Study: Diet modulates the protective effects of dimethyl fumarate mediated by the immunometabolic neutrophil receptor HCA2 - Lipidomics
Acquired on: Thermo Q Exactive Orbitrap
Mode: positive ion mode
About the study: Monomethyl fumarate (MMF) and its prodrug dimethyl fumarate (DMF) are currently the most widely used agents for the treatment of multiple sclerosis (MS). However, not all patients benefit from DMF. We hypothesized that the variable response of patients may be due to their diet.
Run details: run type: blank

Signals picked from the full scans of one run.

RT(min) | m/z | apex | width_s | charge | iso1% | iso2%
36.73 | 743.863 | 1.3e5 | 11 | - | - | -
36.73 | 709.870 | 1.3e5 | 9 | - | - | -
36.73 | 482.474 | 1.2e5 | 10 | - | - | -
36.73 | 811.851 | 1.2e5 | 10 | - | - | -
36.73 | 577.870 | 1.2e5 | 7 | - | - | -
36.73 | 1382.737 | 1.2e5 | 9 | - | - | -
36.73 | 682.884 | 1.2e5 | 7 | - | - | -
36.73 | 527.857 | 1.1e5 | 8 | - | - | -
36.73 | 1016.861 | 1.1e5 | 10 | - | - | -
36.73 | 1220.820 | 1.1e5 | 7 | - | - | -
36.73 | 1152.838 | 1.0e5 | 9 | - | - | -
36.73 | 940.815 | 1.0e5 | 7 | - | - | -
36.73 | 948.874 | 9.6e4 | 12 | - | - | -
36.73 | 1151.787 | 9.3e4 | 7 | - | - | -
36.73 | 376.941 | 9.3e4 | 9 | - | - | -
36.73 | 1084.852 | 9.2e4 | 10 | - | - | -
36.73 | 1301.777 | 9.1e4 | 7 | - | - | -
36.73 | 1450.720 | 8.4e4 | 13 | - | - | -
36.73 | 804.836 | 8.1e4 | 41 | - | - | -
36.73 | 608.934 | 6.8e4 | 9 | - | - | -
36.73 | 676.922 | 6.5e4 | 13 | - | - | -
36.73 | 812.898 | 6.5e4 | 10 | - | - | -
36.73 | 1016.805 | 6.3e4 | 14 | - | - | -
36.73 | 1076.794 | 5.6e4 | 13 | - | - | -
36.73 | 744.910 | 5.6e4 | 55 | - | - | -
36.73 | 1166.793 | 5.6e4 | 13 | - | - | -
36.78 | 540.890 | 1.9e5 | 13 | - | - | -
36.78 | 554.906 | 1.9e5 | 14 | - | - | -
36.78 | 962.832 | 1.1e5 | 13 | - | - | -
36.78 | 894.844 | 8.8e4 | 13 | - | - | -
36.78 | 1098.808 | 8.5e4 | 13 | - | - | -
36.78 | 1030.822 | 7.8e4 | 14 | - | - | -
36.78 | 355.070 | 6.8e4 | 14 | - | - | -
36.78 | 299.062 | 6.6e4 | 16 | - | - | -
36.78 | 1094.798 | 5.8e4 | 7 | - | - | -
36.81 | 411.094 | 2.5e5 | 12 | - | - | -
36.81 | 337.075 | 1.3e5 | 12 | - | - | -
36.81 | 808.829 | 1.2e5 | 4 | - | - | -
36.81 | 672.854 | 1.2e5 | 4 | - | - | -
36.81 | 536.878 | 1.2e5 | 4 | - | - | -
36.81 | 740.841 | 1.2e5 | 4 | - | - | -
36.81 | 822.845 | 1.1e5 | 4 | - | - | -
36.81 | 876.816 | 9.9e4 | 4 | - | - | -
36.81 | 371.101 | 9.3e4 | 14 | - | - | -
36.81 | 944.804 | 8.4e4 | 12 | - | - | -
36.81 | 341.108 | 7.9e4 | 16 | - | - | -
36.81 | 896.882 | 6.7e4 | 10 | - | - | -
36.81 | 760.906 | 5.4e4 | 13 | - | - | -
36.83 | 608.878 | 1.8e5 | 10 | - | - | -
36.83 | 622.894 | 1.3e5 | 10 | - | - | -
36.83 | 485.113 | 1.3e5 | 10 | 1 | 40 | -
36.83 | 744.854 | 9.5e4 | 7 | - | - | -
36.83 | 472.903 | 8.7e4 | 7 | - | - | -
36.83 | 948.815 | 7.9e4 | 12 | 1 | 43 | -
36.83 | 868.844 | 5.4e4 | 7 | - | - | -
36.85 | 758.869 | 9.0e4 | 13 | - | - | -
36.85 | 676.866 | 7.0e4 | 7 | - | - | -
36.85 | 880.828 | 6.7e4 | 14 | - | - | -
36.85 | 690.882 | 6.2e4 | 14 | - | - | -
36.85 | 486.919 | 5.9e4 | 7 | - | - | -
